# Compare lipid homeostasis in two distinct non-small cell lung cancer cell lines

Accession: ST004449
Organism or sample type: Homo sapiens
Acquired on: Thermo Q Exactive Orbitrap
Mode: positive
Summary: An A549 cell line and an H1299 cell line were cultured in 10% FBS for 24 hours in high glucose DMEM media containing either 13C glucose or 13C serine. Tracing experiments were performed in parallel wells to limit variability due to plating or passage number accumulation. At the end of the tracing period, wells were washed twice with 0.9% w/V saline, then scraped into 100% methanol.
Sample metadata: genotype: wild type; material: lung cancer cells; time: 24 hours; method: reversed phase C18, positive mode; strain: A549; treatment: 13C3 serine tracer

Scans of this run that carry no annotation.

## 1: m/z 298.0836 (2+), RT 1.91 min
300.062:100 284.030:18 282.051:10

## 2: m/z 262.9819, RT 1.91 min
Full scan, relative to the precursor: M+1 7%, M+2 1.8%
104.992:100

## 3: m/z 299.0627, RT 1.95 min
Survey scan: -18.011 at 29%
285.028:100 299.062:50 283.049:32 268.996:17 91.057:12 227.041:9 73.047:8 267.020:5 148.074:5 92.057:5 199.135:5 56.973:4

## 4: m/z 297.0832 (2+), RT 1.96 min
299.061:100 283.030:19 281.050:10 266.999:4

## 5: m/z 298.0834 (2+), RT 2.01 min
300.061:100 284.030:20 282.050:8

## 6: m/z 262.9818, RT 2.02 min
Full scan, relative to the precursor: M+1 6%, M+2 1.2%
104.992:100

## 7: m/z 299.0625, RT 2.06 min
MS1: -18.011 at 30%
285.027:100 299.062:42 283.048:39 91.057:21 268.995:17 227.040:13 73.047:11 267.015:6 93.054:6 211.187:5 73.971:5 94.932:4 75.039:4 65.966:4

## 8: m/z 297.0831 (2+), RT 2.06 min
299.061:100 283.030:19 281.050:10

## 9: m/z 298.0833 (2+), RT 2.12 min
300.061:100 284.030:19 282.050:9

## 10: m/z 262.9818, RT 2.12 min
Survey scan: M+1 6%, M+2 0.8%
104.992:100

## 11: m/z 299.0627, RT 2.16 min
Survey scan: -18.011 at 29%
285.027:100 283.049:55 299.061:52 268.997:23 91.057:13 73.047:9 267.016:8 153.154:6 137.065:6 152.085:5 140.861:5 61.001:5 55.946:4

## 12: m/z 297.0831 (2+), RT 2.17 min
299.061:100 283.030:21 281.050:9

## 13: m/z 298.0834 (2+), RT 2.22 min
300.062:100 284.030:19 282.051:9

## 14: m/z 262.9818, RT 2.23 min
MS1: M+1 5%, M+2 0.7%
104.992:100

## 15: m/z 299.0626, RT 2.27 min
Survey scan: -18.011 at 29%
285.027:100 299.061:45 283.049:36 268.997:18 91.057:14 73.047:13 267.019:7 227.040:6

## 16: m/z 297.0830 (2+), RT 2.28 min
299.061:100 283.030:20 281.050:9

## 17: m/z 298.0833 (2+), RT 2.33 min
300.061:100 284.030:20 282.050:9

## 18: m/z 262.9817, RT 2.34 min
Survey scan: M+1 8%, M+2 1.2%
104.992:100

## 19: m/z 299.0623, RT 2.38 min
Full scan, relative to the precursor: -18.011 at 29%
285.027:100 299.061:47 283.049:29 268.997:15 91.057:11 73.047:9 225.043:5 161.846:5

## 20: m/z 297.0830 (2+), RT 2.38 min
299.061:100 283.030:20 281.050:9

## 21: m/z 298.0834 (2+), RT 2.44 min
300.062:100 284.030:18 282.051:10

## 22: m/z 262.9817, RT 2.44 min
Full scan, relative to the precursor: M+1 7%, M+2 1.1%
104.992:100

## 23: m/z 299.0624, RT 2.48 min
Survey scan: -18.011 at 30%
285.027:100 283.049:45 299.061:39 268.996:18 91.057:12 73.047:10 267.018:7 286.057:6 227.040:6 173.828:5

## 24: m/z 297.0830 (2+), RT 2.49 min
299.061:100 283.030:19 281.050:10

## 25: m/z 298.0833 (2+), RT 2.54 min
300.061:100 284.030:21 282.050:10

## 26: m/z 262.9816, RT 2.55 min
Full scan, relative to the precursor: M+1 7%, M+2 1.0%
104.992:100

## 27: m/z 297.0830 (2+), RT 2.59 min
299.061:100 283.030:19 281.050:9

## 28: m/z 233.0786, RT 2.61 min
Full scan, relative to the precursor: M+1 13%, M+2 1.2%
233.078:100 103.066:6

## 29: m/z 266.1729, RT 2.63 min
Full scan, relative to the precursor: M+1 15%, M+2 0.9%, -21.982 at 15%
266.172:100 216.894:3 142.175:3 218.983:3 185.019:3 70.051:3 50.919:3

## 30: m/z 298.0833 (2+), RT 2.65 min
300.061:100 284.030:17 282.050:8
